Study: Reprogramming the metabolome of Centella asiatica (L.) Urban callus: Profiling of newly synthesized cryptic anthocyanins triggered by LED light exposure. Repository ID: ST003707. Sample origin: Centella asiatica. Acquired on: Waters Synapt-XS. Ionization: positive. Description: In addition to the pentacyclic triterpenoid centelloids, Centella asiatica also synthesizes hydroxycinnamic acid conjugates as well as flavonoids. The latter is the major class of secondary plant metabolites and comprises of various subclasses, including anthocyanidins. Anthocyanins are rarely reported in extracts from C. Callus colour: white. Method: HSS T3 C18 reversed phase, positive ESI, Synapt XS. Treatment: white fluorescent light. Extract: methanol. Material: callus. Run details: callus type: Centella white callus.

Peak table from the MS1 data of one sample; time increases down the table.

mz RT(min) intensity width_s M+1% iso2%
746.766 0.79 2.9e2 3 - -
680.770 0.79 2.9e2 3 - -
612.769 0.79 2.8e2 3 - -
394.907 0.79 2.7e2 1 - -
814.763 0.79 2.6e2 3 - -
664.799 0.79 2.5e2 2 - -
778.706 0.79 2.1e2 2 - -
714.805 0.79 2.0e2 2 - -
544.777 0.79 5.9e2 2 - -
678.777 0.79 5.0e2 2 - -
562.855 0.79 4.4e2 2 - -
376.838 0.79 4.2e2 2 - -
580.822 0.79 3.9e2 3 - -
294.868 0.79 3.3e2 3 - -
694.749 0.79 2.7e2 3 - -
165.090 0.79 2.6e2 5 - -
814.748 0.79 2.5e2 2 - -
830.727 0.79 2.3e2 2 - -
764.735 0.79 2.0e2 3 - -
600.773 0.80 2.5e2 1 - -
216.035 0.80 5.3e2 2 - -
364.832 0.80 4.8e2 1 - -
570.955 0.80 4.4e2 1 - -
405.018 0.80 2.6e2 1 - -
467.943 0.80 2.4e2 1 - -
300.005 0.80 2.3e2 1 - -
584.790 0.80 2.1e2 1 - -
214.869 0.81 4.2e2 1 - -
337.021 0.81 3.5e2 1 - -
296.839 0.81 3.2e2 1 - -
264.889 0.81 2.3e2 2 - -
196.064 0.81 4.6e2 1 - -
409.205 0.81 4.2e2 1 - -
303.070 0.81 3.2e2 1 - -
447.164 0.81 3.2e2 1 - -
237.077 0.81 2.9e2 1 - -
178.076 0.81 2.3e2 2 - -
145.157 0.81 3.6e2 1 - -
102.064 0.82 3.6e2 2 - -
484.984 0.82 2.0e2 1 - -
485.199 0.82 5.9e2 1 - -
431.047 0.82 2.7e2 1 - -
146.178 0.82 2.2e2 1 - -
447.022 0.82 3.6e2 1 - -
158.936 0.82 2.2e2 2 - -
473.139 0.82 2.0e2 1 - -
375.247 0.83 1.9e2 3 - -
262.157 0.83 4.4e2 2 - -
336.983 0.83 4.1e2 3 - -
224.135 0.83 3.9e2 2 - -
294.880 0.83 3.8e2 2 - -
219.047 0.83 3.4e2 1 - -
373.062 0.83 3.0e2 3 - -
337.200 0.84 5.8e2 1 - -
310.856 0.84 4.8e2 2 - -
336.977 0.84 4.4e2 2 - -
283.042 0.84 2.5e2 1 - -
218.168 0.84 5.2e2 2 - -
418.977 0.84 2.1e2 1 - -
320.994 0.84 6.2e2 2 - -
429.115 0.84 2.3e2 1 - -
315.147 0.85 6.4e2 1 - -
320.999 0.85 4.8e2 3 - -
413.127 0.85 3.4e2 1 - -
293.171 0.85 3.0e2 1 - -
353.111 0.85 2.4e2 1 - -
451.092 0.85 2.2e2 2 - -
331.126 0.85 4.2e2 2 - -
151.058 0.85 2.2e2 1 - -
104.116 0.85 6.3e2 1 - -
342.977 0.85 1.9e2 1 - -
286.980 0.86 2.8e2 2 - -
173.107 0.87 3.0e2 2 - -
395.085 0.88 2.5e2 2 - -
395.099 0.88 2.6e2 1 - -
275.077 0.89 3.0e2 2 - -
399.180 0.89 5.9e2 2 - -
177.077 0.89 4.3e2 2 - -
216.153 0.89 4.1e2 2 - -
215.075 0.89 2.3e2 3 - -
296.091 0.90 3.4e2 2 - -
199.065 0.90 2.6e2 2 - -
252.130 0.90 5.2e2 1 - -
216.075 0.90 3.4e2 2 - -
285.037 0.90 4.0e2 3 - -
246.202 0.90 4.0e2 2 - -
221.084 0.90 2.5e2 2 - -
164.087 0.91 6.6e2 2 - -
166.068 0.91 5.1e2 2 - -
243.166 0.91 3.8e2 2 - -
210.116 0.91 4.2e2 3 - -
292.223 0.91 3.8e2 3 - -
223.080 0.92 6.7e2 2 - -
290.604 0.92 4.1e2 3 - -
241.088 0.92 3.8e2 2 - -
158.106 0.92 2.5e2 5 - -
298.100 0.92 1.9e2 1 - -
145.063 0.92 6.7e2 2 - -
307.126 0.92 5.7e2 2 28 -
229.091 0.92 4.9e2 2 - -
309.155 0.92 4.3e2 2 - -
283.110 0.92 3.8e2 3 - -
262.128 0.92 3.6e2 3 - -
490.216 0.92 2.7e2 2 - -
527.202 0.92 2.2e2 2 - -
302.085 0.92 2.2e2 1 - -
343.168 0.92 2.2e2 2 - -
272.114 0.92 2.2e2 2 - -
307.130 0.92 5.1e2 2 34 -
405.046 0.92 4.7e2 3 - -
259.105 0.92 4.4e2 2 - -
605.079 0.92 3.9e2 2 - -
284.107 0.92 3.2e2 3 - -
241.091 0.92 3.2e2 2 - -
291.112 0.92 2.2e2 3 - -
264.116 0.92 2.1e2 2 - -
215.070 0.92 2.1e2 2 - -
259.101 0.93 4.2e2 2 - -
605.067 0.93 4.1e2 2 19 -
481.120 0.93 2.2e2 2 - -
234.087 0.93 1.9e2 2 - -
304.189 0.93 6.4e2 1 18 -
270.132 0.93 5.6e2 2 - -
277.057 0.93 3.7e2 3 - -
266.144 0.93 3.4e2 2 - -
192.072 0.93 4.4e2 3 39 -
301.068 0.93 4.3e2 2 - -
239.090 0.93 3.5e2 1 - -
225.143 0.93 2.9e2 1 - -
363.123 0.93 2.8e2 1 - -
189.174 0.93 2.5e2 4 - -
164.089 0.94 5.9e2 2 - -
358.166 0.94 1.9e2 2 - -
397.102 0.94 2.3e2 4 - -
397.117 0.94 2.3e2 2 - -
462.116 0.95 2.9e2 5 - -
219.115 0.95 2.7e2 1 - -
279.117 0.95 5.9e2 6 - -
373.210 0.95 6.7e2 2 - -
251.062 0.95 4.6e2 2 - -
184.088 0.95 2.9e2 2 - -
373.217 0.96 6.4e2 2 - -
457.142 0.96 2.4e2 2 - -
280.107 0.96 4.7e2 2 - -
404.204 0.96 3.6e2 1 - -
245.136 0.96 2.9e2 3 - -
393.165 0.96 2.8e2 2 - -
273.072 0.96 2.2e2 2 - -
726.257 0.97 2.7e2 1 - -
266.149 0.98 6.2e2 3 - -
314.101 0.98 3.3e2 1 - -
574.113 0.98 2.0e2 1 - -
310.140 0.98 2.2e2 3 - -
230.136 0.98 2.2e2 3 - -
247.163 0.98 5.0e2 1 - -
272.111 0.99 6.4e2 4 - -
695.343 0.99 3.0e2 1 23 -
652.278 0.99 2.7e2 1 - -
244.105 0.99 4.4e2 1 - -
302.122 0.99 2.2e2 1 - -
434.221 1.00 4.6e2 2 - -
362.183 1.00 4.5e2 1 25 -
353.187 1.00 3.9e2 2 - -
367.146 1.00 3.7e2 2 - -
446.224 1.00 6.1e2 4 28 -
239.120 1.00 5.6e2 2 - -
388.214 1.00 3.4e2 2 - -
163.074 1.00 3.1e2 3 - -
666.315 1.00 2.8e2 2 - -
367.142 1.00 2.7e2 2 - -
505.232 1.00 2.6e2 1 - -
370.201 1.00 1.9e2 1 - -
509.193 1.00 6.7e2 2 - -
687.230 1.00 4.0e2 1 46 -
526.166 1.00 3.7e2 1 - -
288.124 1.00 3.4e2 2 - -
145.062 1.00 3.2e2 2 - -
294.125 1.00 3.0e2 2 - -
223.080 1.00 2.3e2 2 - -
209.122 1.01 6.9e2 2 - -
649.277 1.01 4.2e2 1 - -
253.094 1.01 3.8e2 2 - -
259.105 1.01 2.6e2 2 - -
666.301 1.01 2.3e2 2 47 -
687.249 1.01 2.7e2 2 - -
272.154 1.01 2.6e2 2 - -
372.217 1.01 2.6e2 2 - -
244.116 1.01 2.5e2 1 - -
705.250 1.01 4.9e2 1 27 -
479.199 1.01 4.6e2 2 48 -
255.119 1.01 4.0e2 2 - -
373.206 1.01 3.4e2 3 - -
190.158 1.01 2.6e2 1 - -
232.148 1.01 2.5e2 2 - -
256.148 1.01 2.4e2 2 - -
267.133 1.01 2.1e2 2 - -
256.116 1.02 3.4e2 2 - -
400.214 1.02 3.3e2 2 - -
689.270 1.02 3.0e2 3 - -
523.256 1.02 2.6e2 2 - -
148.108 1.02 2.5e2 2 - -
343.198 1.02 2.3e2 2 - -
275.157 1.02 6.8e2 2 - -
263.110 1.02 6.7e2 3 19 -
286.178 1.02 3.8e2 2 - -
802.371 1.02 2.1e2 2 - -
328.189 1.02 2.0e2 1 - -
231.071 1.03 3.6e2 2 - -
472.241 1.03 3.4e2 2 32 -
702.333 1.03 2.0e2 2 - -
723.260 1.03 6.7e2 2 27 -
159.079 1.03 3.8e2 6 - -
489.237 1.03 3.3e2 3 - -
702.317 1.03 2.8e2 2 - -
304.140 1.03 2.0e2 2 - -
194.065 1.04 4.2e2 3 - -
533.710 1.04 3.6e2 1 - -
189.144 1.04 3.0e2 2 - -
289.075 1.04 2.9e2 2 - -
697.280 1.04 2.8e2 1 - -
364.094 1.04 2.2e2 2 - -
418.184 1.04 2.0e2 3 - -
385.116 1.04 2.0e2 4 - -
664.169 1.04 1.9e2 3 - -
704.272 1.04 5.7e2 5 - -
343.158 1.04 3.4e2 2 - -
704.792 1.04 3.4e2 1 - -
708.288 1.04 3.1e2 4 - -
263.040 1.05 3.5e2 3 - -
158.107 1.05 2.4e2 4 - -
307.061 1.05 2.0e2 1 - -
696.285 1.05 4.9e2 3 87 -
289.118 1.05 4.0e2 2 - -
343.153 1.05 3.6e2 6 - -
704.765 1.05 2.8e2 3 - -
469.147 1.05 2.6e2 2 - -
362.633 1.05 2.3e2 2 - -
217.096 1.05 2.3e2 2 - -
533.723 1.05 2.2e2 1 - -
867.368 1.05 2.0e2 3 - -
320.174 1.05 1.9e2 3 - -
454.190 1.05 5.6e2 5 - -
180.102 1.05 3.0e2 7 - -
418.193 1.05 2.9e2 3 - -
192.049 1.05 2.7e2 3 - -
259.098 1.05 2.2e2 1 - -
704.279 1.06 5.4e2 2 - -
367.140 1.06 4.7e2 4 - -
176.119 1.06 4.5e2 2 - -
148.074 1.06 3.8e2 7 - -
436.177 1.06 3.1e2 5 - -
238.112 1.06 2.7e2 2 - -
260.075 1.06 2.0e2 4 - -
291.150 1.06 2.0e2 2 - -
406.179 1.06 4.5e2 3 23 -
362.186 1.06 3.5e2 5 - -
522.254 1.06 3.1e2 1 - -
462.225 1.06 3.4e2 2 - -
189.148 1.06 3.1e2 1 - -
156.090 1.07 5.0e2 11 - -
198.115 1.07 4.4e2 8 - -
525.220 1.07 5.4e2 2 78 -
354.640 1.07 4.2e2 4 55 -
406.193 1.07 3.1e2 3 - -
526.206 1.07 3.1e2 3 - -
261.062 1.07 3.0e2 4 - -
273.104 1.07 2.8e2 3 - -
326.148 1.07 1.9e2 4 - -
499.158 1.08 2.8e2 8 - -
284.121 1.08 2.1e2 4 - -
176.118 1.08 3.0e2 4 - -
263.037 1.08 2.5e2 5 - -
533.709 1.08 3.4e2 1 - -
522.247 1.08 2.2e2 2 - -
281.094 1.09 4.0e2 8 - -
411.133 1.09 2.7e2 4 - -
271.099 1.09 3.0e2 6 - -
252.076 1.09 2.0e2 2 - -
476.196 1.09 2.0e2 3 - -
164.089 1.10 4.2e2 11 - -
217.100 1.10 3.0e2 3 - -
286.122 1.10 4.0e2 2 - -
289.119 1.10 3.5e2 4 - -
462.227 1.10 3.1e2 5 - -
273.105 1.10 2.2e2 6 - -
355.133 1.10 2.1e2 2 - -
446.225 1.11 2.6e2 4 - -
354.635 1.11 2.5e2 2 - -
216.106 1.11 2.0e2 3 - -
231.116 1.11 2.1e2 4 - -
462.246 1.11 2.0e2 1 - -
234.137 1.12 5.8e2 4 - -
310.117 1.12 5.9e2 5 17 -
194.137 1.12 2.3e2 2 - -
259.100 1.13 2.1e2 5 - -
411.137 1.13 2.0e2 1 - -
704.284 1.13 2.8e2 3 44 -
189.151 1.13 2.5e2 7 - -
696.797 1.13 2.3e2 3 - -
526.222 1.13 2.0e2 4 - -
543.173 1.13 2.7e2 2 - -
462.238 1.13 2.4e2 4 - -
217.101 1.14 4.9e2 4 - -
476.204 1.14 2.0e2 2 - -
273.111 1.14 2.0e2 2 - -
525.211 1.14 6.0e2 4 45 -
261.062 1.14 3.0e2 6 - -
367.137 1.14 2.8e2 3 - -
258.072 1.14 2.6e2 6 - -
355.144 1.14 2.0e2 4 - -
533.708 1.15 3.0e2 5 - -
476.230 1.15 2.0e2 8 - -
286.118 1.15 5.0e2 11 - -
704.276 1.15 3.3e2 4 69 -
533.696 1.15 3.0e2 1 - -
355.140 1.16 2.0e2 2 - -
696.276 1.16 1.9e2 5 125 -
707.273 1.16 3.5e2 5 - -
289.117 1.17 2.5e2 2 - -
280.117 1.17 2.3e2 3 - -
176.133 1.17 2.7e2 2 - -
159.088 1.17 2.4e2 2 - -
176.116 1.18 2.1e2 1 - -
219.115 1.18 3.1e2 3 - -
704.775 1.18 2.2e2 4 - -
448.200 1.18 4.9e2 3 - -
490.223 1.18 4.4e2 5 21 -
159.079 1.18 2.0e2 4 - -
448.207 1.19 3.8e2 4 - -
367.142 1.19 2.2e2 3 - -
154.063 1.19 3.9e2 2 - -
476.199 1.19 2.0e2 3 - -
158.106 1.20 5.4e2 7 - -
446.226 1.20 2.0e2 3 - -
526.215 1.20 1.9e2 2 - -
194.059 1.20 3.5e2 2 - -
704.291 1.20 2.3e2 4 63 -
261.056 1.20 2.2e2 2 - -
197.065 1.21 5.3e2 3 - -
271.104 1.21 2.3e2 3 - -
284.119 1.21 2.2e2 2 - -
243.012 1.22 4.1e2 3 - -
258.167 1.22 2.7e2 3 - -
432.214 1.23 2.9e2 2 - -
343.150 1.23 2.2e2 5 - -
277.127 1.23 4.3e2 4 - -
404.220 1.23 2.4e2 2 - -
229.137 1.23 2.0e2 3 - -
309.122 1.24 2.0e2 6 - -
243.011 1.24 4.7e2 3 - -
559.165 1.24 2.0e2 2 - -
222.080 1.24 4.7e2 5 - -
245.096 1.24 2.6e2 3 - -
362.184 1.24 2.3e2 2 - -
322.140 1.24 2.2e2 3 - -
261.063 1.24 2.0e2 3 - -
557.170 1.25 4.3e2 4 - -
217.102 1.25 2.5e2 5 - -
176.121 1.25 2.4e2 5 - -
284.119 1.26 6.5e2 4 - -
409.061 1.26 6.2e2 2 24 -
305.054 1.26 5.6e2 5 21 -
588.118 1.26 2.9e2 4 - -
204.103 1.26 2.5e2 2 - -
219.114 1.26 2.4e2 5 - -
175.039 1.27 5.0e2 5 - -
212.027 1.27 2.7e2 2 - -
533.211 1.27 1.9e2 2 - -
429.013 1.27 2.5e2 2 - -
599.111 1.28 2.6e2 5 - -
204.106 1.28 2.0e2 4 - -
393.077 1.28 2.0e2 3 - -
522.245 1.28 2.0e2 4 - -
147.042 1.29 3.8e2 5 - -
372.148 1.29 2.9e2 3 - -
291.037 1.29 2.2e2 3 - -
157.027 1.29 6.1e2 6 - -
205.138 1.29 4.2e2 3 - -
439.021 1.29 2.5e2 3 - -
139.014 1.29 2.4e2 5 - -
429.008 1.29 2.2e2 2 - -
146.105 1.30 3.8e2 4 - -
527.203 1.30 2.7e2 4 - -
282.106 1.30 2.0e2 3 - -
599.098 1.30 2.8e2 4 47 -
118.096 1.30 3.8e2 3 - -
522.253 1.30 2.9e2 3 - -
599.124 1.30 2.2e2 3 - -
236.096 1.30 2.1e2 3 - -
543.179 1.31 5.6e2 4 17 -
311.148 1.31 4.6e2 3 - -
212.028 1.31 3.2e2 3 - -
311.142 1.31 5.9e2 2 - -
330.120 1.32 3.3e2 2 - -
190.090 1.33 3.7e2 1 - -
448.206 1.33 2.2e2 4 - -
291.152 1.33 4.3e2 3 - -
291.156 1.33 4.8e2 3 - -
409.058 1.34 5.8e2 2 - -
204.103 1.34 2.0e2 2 - -
